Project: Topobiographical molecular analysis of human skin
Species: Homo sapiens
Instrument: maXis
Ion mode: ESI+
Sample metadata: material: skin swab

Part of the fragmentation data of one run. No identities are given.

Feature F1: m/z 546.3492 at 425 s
543.393:100 543.896:83 544.399:75 534.882:49 535.383:47 537.358:31 535.882:28 337.102:21 536.889:16 289.165:15 537.864:15 133.081:13 365.138:13 221.143:12 265.161:12 305.157:12 318.316:12 512.018:11 377.214:10 285.280:10 449.331:10 177.110:9

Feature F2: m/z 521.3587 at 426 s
512.869:100 513.371:49 515.343:29 515.844:27 513.872:25 133.085:17 514.369:16 417.236:14 349.773:12 177.110:12 414.761:10 406.252:9 415.266:9 221.134:8 504.350:7 274.183:7 333.174:7 513.251:7 516.349:7 233.077:7 276.151:7 330.245:6

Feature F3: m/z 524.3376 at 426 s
521.383:100 521.882:76 513.373:39 512.869:36 515.346:36 515.847:33 522.386:27 513.875:19 521.211:13 133.085:12 177.106:10 333.186:10 377.206:9 414.761:8 516.342:8 522.219:8 329.301:8 419.217:8 232.125:7 414.130:7 469.839:7 243.151:6

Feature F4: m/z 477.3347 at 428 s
468.843:100 471.320:51 469.344:40 469.848:20 471.822:20 133.083:14 470.344:14 370.739:11 373.210:9 362.221:8 371.233:5 210.117:4 349.771:4 472.326:4 460.340:4 166.089:4 124.080:4 285.277:4 341.225:4 221.137:4 177.109:4 287.174:4

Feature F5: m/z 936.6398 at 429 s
407.104:100 89.057:74 203.083:61 897.650:57 133.089:52 138.980:50 233.132:50 595.911:48 695.745:48 221.141:46 262.933:46 867.870:46 919.640:46 919.697:46 934.599:46 105.033:43 127.109:43 224.826:43 395.356:43 427.196:43 552.335:43 732.858:43

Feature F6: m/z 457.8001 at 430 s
449.307:100 446.830:42 449.809:32 447.330:17 455.340:16 455.841:15 351.195:13 447.830:11 340.210:9 450.309:9 166.087:7 265.159:7 232.124:7 438.318:6 133.085:6 254.139:6 289.162:6 448.337:6 455.179:6 111.111:6 241.249:5 188.104:5

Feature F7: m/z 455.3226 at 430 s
446.829:100 449.308:61 447.330:46 449.809:26 177.108:10 133.085:10 439.325:10 351.200:9 447.827:9 245.225:8 450.301:8 340.211:7 438.314:6 421.232:6 438.817:6 453.344:5 265.211:5 348.715:5 188.096:5 276.155:5 308.727:5 448.316:5

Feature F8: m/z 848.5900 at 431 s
831.600:100 177.110:50 832.611:40 833.612:39 133.083:34 285.273:23 397.243:23 365.134:20 117.089:18 265.168:17 677.476:17 147.078:16 221.129:16 329.307:16 338.227:16 611.951:15 161.117:15 192.104:15 310.914:15 143.110:14 286.276:14 330.310:14

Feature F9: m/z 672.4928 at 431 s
459.275:100 133.085:28 460.282:24 177.110:22 656.489:21 221.137:16 261.112:15 265.159:14 419.231:13 155.073:12 163.074:12 251.161:12 662.419:12 333.156:12 638.351:12 542.613:11 192.945:10 360.178:10 441.280:10 525.152:10 323.226:10 371.219:10

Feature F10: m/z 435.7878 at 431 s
427.295:100 425.320:54 427.796:51 424.818:29 329.183:29 425.818:26 428.297:25 329.690:22 318.698:19 433.836:18 254.141:16 221.138:16 333.188:14 133.084:12 214.988:11 276.181:11 111.119:11 210.117:11 326.707:11 377.203:11 393.200:11 433.331:11

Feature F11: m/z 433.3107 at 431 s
427.295:100 424.818:44 425.316:40 427.798:28 425.820:24 329.184:24 254.136:16 240.120:13 426.336:12 220.114:11 305.758:11 342.221:10 133.085:9 318.710:9 326.703:9 219.130:9 343.159:9 276.112:9 293.139:9 333.180:9 102.065:8 188.104:8

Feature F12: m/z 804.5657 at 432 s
787.576:100 133.085:34 788.581:28 285.277:23 309.185:17 265.167:17 397.243:17 801.522:14 221.136:12 127.142:11 801.477:10 178.113:10 789.577:9 485.288:9 329.302:9 486.293:9 562.974:9 134.092:8 263.149:8 802.494:8 113.056:8 219.122:8

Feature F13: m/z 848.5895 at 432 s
831.593:100 845.520:49 826.354:35 214.135:32 342.243:32 337.098:31 546.101:31 222.130:29 286.859:29 792.469:29 133.082:28 266.159:28 413.309:28 505.410:28 516.897:28 759.934:28 846.860:28 176.958:27 209.151:27 427.194:27 459.260:27 177.112:25

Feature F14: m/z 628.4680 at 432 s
415.252:100 416.256:42 133.084:19 309.190:19 412.374:13 393.193:12 146.113:11 327.199:11 105.066:10 173.131:10 611.466:10 620.281:10 106.073:9 149.096:9 293.129:9 427.285:9 231.175:9 613.469:9 111.080:9 123.115:9 391.314:9 512.400:9

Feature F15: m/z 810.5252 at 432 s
806.610:100 365.129:48 790.575:45 807.607:45 321.139:39 744.486:39 808.624:39 789.576:37 227.136:35 299.853:32 340.931:32 221.132:31 342.195:28 396.012:28 593.061:28 163.142:25 199.130:25 600.916:25 780.331:25 807.994:20

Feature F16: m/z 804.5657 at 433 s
787.567:100 788.584:50 285.282:45 117.091:44 580.712:42 337.211:40 664.877:39 738.401:37 133.086:35 165.091:35 286.287:35 486.797:35 321.250:34 354.212:34 801.459:34 117.063:32 209.048:32 283.167:32 355.214:32 419.948:32 455.196:32 161.110:31

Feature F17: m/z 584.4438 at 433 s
371.225:100 372.230:21 133.083:10 337.098:8 155.172:6 265.164:6 568.450:6 175.099:6 177.109:6 327.203:5 276.205:5 128.070:5 216.150:5 371.157:5 91.064:5 350.285:5 581.263:5 320.190:4 525.831:4 211.056:4 247.095:4 529.206:4

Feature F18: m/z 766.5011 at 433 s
762.575:100 763.586:90 764.556:51 177.107:39 227.130:35 417.223:32 763.303:32 221.138:30 121.061:28 155.177:28 354.222:28 415.912:28 705.064:28 91.059:27 337.153:27 764.400:27 337.104:25 397.141:25 528.396:25 745.557:25 763.524:25 133.086:24

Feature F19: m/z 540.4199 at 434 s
327.198:100 328.203:26 523.417:25 177.107:18 283.180:9 507.504:8 239.148:8 221.136:6 425.159:5 222.142:5 249.197:5 530.331:5 133.083:5 232.922:4 480.470:4 488.342:4 498.207:4 131.067:4 329.200:4 442.488:4 197.221:4 199.066:4

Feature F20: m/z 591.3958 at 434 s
411.359:100 412.362:32 589.427:19 429.372:16 159.114:8 314.268:7 187.110:6 430.372:6 197.132:5 333.727:5 350.892:5 135.114:5 141.072:5 205.191:5 145.098:5 135.081:5 183.002:5 269.133:5 301.266:5 553.387:5 143.086:4 234.077:4

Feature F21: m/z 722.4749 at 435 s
701.535:100 719.557:72 718.556:65 145.105:45 159.132:43 163.148:43 134.086:40 381.109:40 719.368:40 399.251:38 720.535:35 177.109:34 125.097:32 202.893:32 215.142:32 365.107:32 379.109:32 658.510:32 307.254:31 407.224:31 419.219:31 702.522:31

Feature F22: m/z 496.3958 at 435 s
283.173:100 133.084:15 284.174:14 479.389:12 105.032:8 177.087:7 130.998:6 159.117:6 126.102:6 491.916:6 309.220:5 314.740:5 455.302:5 340.946:5 442.338:5 221.142:5 181.116:5 421.886:5 490.176:5 241.984:4 365.123:4 115.073:4

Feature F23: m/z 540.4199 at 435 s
327.197:100 177.114:20 328.201:15 133.085:14 523.417:12 507.500:10 310.329:9 480.474:9 485.872:9 489.481:9 343.793:8 396.895:8 221.126:8 273.042:8 525.321:8 480.989:8 383.251:7 458.102:7 493.417:7 498.474:7 140.096:7 199.153:7

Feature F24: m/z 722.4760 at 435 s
718.552:100 439.299:88 381.109:81 382.110:81 467.301:81 701.521:78 719.554:78 402.871:72 679.330:69 690.475:69 165.088:66 239.147:66 264.923:66 416.058:66 505.332:66 702.532:66 333.280:62 243.111:59 313.166:59 490.731:59 677.472:56 719.475:56

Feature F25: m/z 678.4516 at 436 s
365.133:100 337.103:49 366.139:25 338.107:14 674.534:8 675.523:8 367.139:5 221.133:4 676.543:3 513.558:3 662.474:3 614.778:3 233.156:3 153.089:2 231.021:2 266.160:2 287.166:2 279.157:2 497.267:2 613.472:2 676.777:2 241.138:2

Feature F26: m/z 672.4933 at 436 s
655.498:100 656.500:25 133.083:25 177.111:23 329.303:22 285.276:16 459.282:15 657.504:13 221.138:10 265.165:8 163.073:6 353.216:6 309.186:6 669.401:6 355.215:5 397.240:5 267.182:5 161.115:5 241.253:5 117.087:5 125.128:5 286.278:5

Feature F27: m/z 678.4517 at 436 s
365.133:100 337.103:55 366.137:24 338.104:12 674.544:4 675.538:4 367.135:3 507.144:3 315.115:3 643.410:3 182.983:3 243.106:3 284.145:3 365.024:3 424.954:3 675.124:3 676.633:3 150.042:3 335.228:3 645.454:3 156.122:2 191.149:2

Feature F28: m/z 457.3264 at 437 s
141.112:100 128.072:90 455.309:82 439.353:69 455.348:67 149.055:64 422.347:62 390.906:59 163.071:56 301.145:56 95.083:54 335.014:54 115.073:51 202.158:51 265.192:51 439.286:51 175.017:49 398.303:49 414.312:49 423.322:44 239.138:36

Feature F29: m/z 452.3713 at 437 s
239.146:100 240.155:25 133.085:13 435.361:12 221.136:10 167.072:9 390.792:8 201.161:8 297.832:8 289.181:8 378.873:7 257.871:7 266.031:7 338.911:7 407.339:7 433.195:7 135.096:7 210.107:7 238.229:7 278.211:7 365.136:7 369.307:6

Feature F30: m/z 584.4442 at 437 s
567.444:100 371.222:47 568.447:43 133.084:17 285.277:16 265.161:15 327.201:12 221.134:11 329.301:8 330.305:8 205.150:8 178.116:6 569.453:6 309.188:6 524.422:6 310.194:6 337.108:5 177.112:5 267.154:5 105.066:5 285.312:5 117.089:5

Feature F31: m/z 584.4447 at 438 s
567.444:100 568.447:43 133.083:33 371.226:19 177.110:13 221.137:13 329.302:10 285.277:10 569.451:9 372.231:5 117.089:5 241.251:5 479.390:5 523.423:5 283.173:4 265.161:4 286.277:3 330.308:3 373.326:3 309.189:3 353.217:2 373.236:2

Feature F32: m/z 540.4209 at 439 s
523.418:100 524.422:46 221.136:24 327.199:24 133.084:18 329.298:17 177.110:15 285.275:13 525.426:8 197.225:7 328.202:6 507.495:6 241.250:6 479.392:5 354.237:4 480.972:4 132.077:4 265.195:4 200.209:4 105.033:3 111.115:3 146.977:3

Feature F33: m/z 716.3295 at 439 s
177.089:100 377.191:51 105.032:25 178.092:16 378.193:15 578.302:10 577.299:9 106.036:8 201.111:8 699.344:8 505.238:7 223.156:6 651.991:6 523.247:6 579.304:6 577.337:6 704.056:6 171.120:5 471.008:5 111.015:5 219.053:5 424.237:5

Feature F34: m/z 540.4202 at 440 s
523.419:100 524.422:35 327.199:13 177.111:12 133.084:12 285.278:10 329.303:7 221.136:7 197.223:5 265.164:3 525.426:3 479.393:2

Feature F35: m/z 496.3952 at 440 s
479.392:100 480.394:29 283.173:21 133.083:18 285.273:12 177.111:11 481.398:9 221.136:7 113.129:6 329.303:5 284.177:4 239.149:4 178.116:3 391.333:3 134.089:3 241.246:3 286.281:3 265.161:3 479.330:3 435.374:3 159.097:2 223.139:2

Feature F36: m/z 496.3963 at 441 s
479.391:100 480.396:33 283.174:28 177.108:16 133.084:14 285.275:11 329.303:9 481.393:7 221.138:5 241.252:4 265.161:3 284.177:3 239.145:3 330.304:3 240.148:3 197.225:3 286.280:3 435.367:2

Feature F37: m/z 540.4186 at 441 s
523.417:100 524.422:47 285.276:22 265.162:22 327.199:21 329.298:17 525.423:15 177.109:10 221.137:10 523.502:10 283.174:9 133.082:9 499.329:9 479.384:7 261.109:7 134.083:6 266.173:6 537.374:6 537.989:6 507.474:6 518.992:6 241.253:6

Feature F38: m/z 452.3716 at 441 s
435.365:100 436.367:44 133.084:27 239.144:25 177.111:17 221.132:15 285.275:11 366.139:10 437.369:8 240.152:8 197.229:7 241.245:7 413.383:7 329.302:6 391.333:6 195.118:5 262.144:5 178.115:4 370.293:4 107.103:4 295.196:4 257.223:4

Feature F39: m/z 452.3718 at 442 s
435.366:100 239.146:32 436.368:32 133.083:19 177.110:9 285.275:7 329.301:5 437.373:5 195.121:4 221.137:4 134.089:4 197.225:4 240.150:4 241.250:3 141.110:3 391.339:3 125.130:3 139.147:2 141.160:2 286.283:2

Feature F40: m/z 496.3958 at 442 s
479.392:100 283.172:32 480.395:29 133.085:22 177.109:19 330.307:12 285.276:11 221.135:9 265.161:9 329.307:9 141.117:6 155.182:6 345.136:6 416.078:6 117.088:6 134.088:6 222.139:6 120.088:5 121.100:5 197.221:5 249.875:5 293.058:5

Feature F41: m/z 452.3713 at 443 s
435.368:100 239.145:41 436.367:23 177.106:20 365.135:12 133.085:11 285.277:11 437.372:10 178.121:9 221.134:8 391.334:8 431.252:8 214.123:8 141.109:7 293.242:7 157.087:7 450.369:7 286.287:7 155.105:6 283.174:6 347.300:6 434.213:6

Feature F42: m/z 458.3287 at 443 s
455.191:100 417.089:76 293.184:62 352.268:62 355.226:62 112.046:57 105.035:54 342.294:51 370.338:51 405.409:51 411.908:51 434.744:51 175.012:46 416.063:46 434.097:35

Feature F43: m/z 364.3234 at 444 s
151.095:100 347.310:25 348.316:19 243.099:15 163.077:10 199.231:10 227.100:9 314.131:9 117.093:8 250.083:8 153.096:8 165.079:8 330.036:8 105.038:7 133.080:7 192.065:7 197.217:7 286.270:7 106.034:7 163.155:7 198.231:7 298.062:7

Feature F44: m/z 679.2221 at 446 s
365.133:100 337.102:44 366.136:21 338.104:16 163.075:6 367.140:4 339.103:3 633.117:2 446.247:2 155.174:2 158.006:2 223.846:2

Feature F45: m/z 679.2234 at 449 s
365.133:100 337.103:58 366.137:22 338.107:12 367.140:7 457.341:2 139.067:2 154.999:2 116.983:2 233.162:2 502.026:2 676.446:2

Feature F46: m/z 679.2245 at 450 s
365.135:100 337.101:70 366.136:21 338.102:15 339.107:7 367.140:6 365.177:5 457.344:4 215.029:3 330.245:3 318.157:3 249.222:3 480.993:3 622.809:3 445.370:3 109.061:3 361.893:3 458.346:3 218.192:3 364.671:3 665.434:3 233.004:2

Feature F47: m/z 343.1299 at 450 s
163.073:100 105.033:44 164.076:17 106.034:9 240.243:9 165.078:6 341.291:6 193.102:6 107.963:5 158.008:5

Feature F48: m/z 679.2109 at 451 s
365.134:100 337.102:46 366.137:13 338.106:11 367.139:3 339.113:3

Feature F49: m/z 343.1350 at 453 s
163.073:100 105.031:28 164.077:16 289.268:4 163.104:4 271.084:4 165.971:3 177.109:3 165.093:3 302.910:3 308.130:3 106.038:3 147.119:3 300.876:3 324.952:3 327.071:3 341.262:3

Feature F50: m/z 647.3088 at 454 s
337.103:100 338.108:12 527.389:11 567.377:10 366.122:9 645.401:9 645.436:9 528.398:8 603.922:8 227.133:7 295.688:7 134.040:7 359.691:7 567.440:6 239.079:6 131.009:6 149.057:6 208.987:6 378.142:6 243.108:5 251.106:5 261.147:5

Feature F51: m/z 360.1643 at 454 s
163.073:100 105.032:30 164.078:13 106.035:5 263.081:4 117.127:3 164.139:3 342.213:2

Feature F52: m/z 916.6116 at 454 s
677.978:100 789.990:87 565.960:71 309.275:44 321.926:41 543.967:41 319.931:30 657.966:24 342.916:22 229.919:22 175.984:21 256.969:19 337.102:19 678.954:19 546.944:17 431.936:16 433.934:16 585.974:16 451.946:15 545.949:15 188.937:14 299.928:14

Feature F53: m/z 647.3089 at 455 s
337.104:100 338.109:18 527.387:15 287.142:7 528.391:6 195.056:5 543.374:5 568.457:5 265.104:5 366.136:5 583.931:4 527.305:4 296.180:4 567.446:4 611.357:4 307.157:3 365.716:3 149.057:3 152.038:3 177.105:3 265.159:3 325.253:3

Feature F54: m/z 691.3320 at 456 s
571.414:100 572.427:32 366.145:23 337.100:15 391.277:15 142.937:14 527.389:14 133.084:13 373.313:13 329.242:13 284.118:12 338.129:12 611.411:12 612.463:12 177.109:12 195.059:12 239.082:12 325.235:12 347.237:12 611.460:12 689.441:12 238.073:11

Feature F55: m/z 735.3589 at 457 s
615.445:100 634.457:43 635.456:42 617.458:39 239.088:36 365.141:34 337.104:32 695.526:29 616.452:26 733.445:25 379.314:24 605.677:23 353.075:22 567.373:22 142.943:21 173.157:21 240.086:21 192.945:20 271.120:20 283.114:20 356.771:19 391.266:19

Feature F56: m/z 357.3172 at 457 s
163.073:100 105.032:47 321.315:19 135.114:19 303.303:15 237.221:15 247.235:13 355.278:12 195.170:12 205.194:11 95.084:11 213.186:11 265.243:10 199.162:9 139.109:8 191.178:8 322.309:8 111.115:8 233.231:8 97.064:7 121.100:7 149.063:7

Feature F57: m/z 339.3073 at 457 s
337.103:100 321.313:4

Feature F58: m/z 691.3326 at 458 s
571.419:100 265.102:33 611.468:33 239.089:28 337.104:26 391.273:25 373.194:24 589.397:24 572.414:23 243.118:22 548.296:22 265.159:21 283.110:21 119.083:20 142.936:20 309.126:20 227.901:19 411.311:19 185.117:18 223.151:18 532.422:18 177.110:17

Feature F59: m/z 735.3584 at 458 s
615.439:100 616.448:85 634.456:73 635.461:52 633.452:41 655.437:27 107.083:26 337.101:26 571.421:25 239.084:21 331.186:20 366.149:20 644.393:19 261.137:18 92.058:17 287.151:17 406.158:17 477.247:17 511.227:17 537.369:17 558.304:17 637.462:17

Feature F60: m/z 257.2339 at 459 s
117.088:100 103.074:79 187.166:79 139.108:76 163.074:66 109.099:61 125.093:61 173.150:58 97.063:54 123.112:45 237.212:43 201.183:42 171.136:39 239.144:39 153.163:37 112.121:36 164.076:36 135.118:34 229.208:32 151.147:30 159.139:30 177.166:30

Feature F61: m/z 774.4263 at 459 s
677.481:100 678.484:38 679.485:11 674.534:9 679.330:6 540.979:6 680.484:6 175.188:6 365.143:6 224.167:6 659.472:5 217.074:5 205.120:5 285.007:5 288.292:5 373.094:5 277.936:5 445.119:5 463.346:5 672.126:5 177.109:4 279.143:4

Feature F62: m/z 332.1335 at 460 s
149.058:100 150.061:26 105.032:12 106.035:8 119.087:6 107.037:6 120.919:5 232.871:5 299.196:5 272.920:5 296.194:5

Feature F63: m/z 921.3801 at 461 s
677.976:100 789.985:97 453.949:41 545.952:35 229.923:35 565.959:33 247.929:32 321.927:32 678.976:24 177.090:24 657.972:21 431.947:20 433.940:18 175.983:17 319.931:17 790.988:17 675.978:17 341.935:16 339.936:16 454.934:15 545.237:15 566.954:15
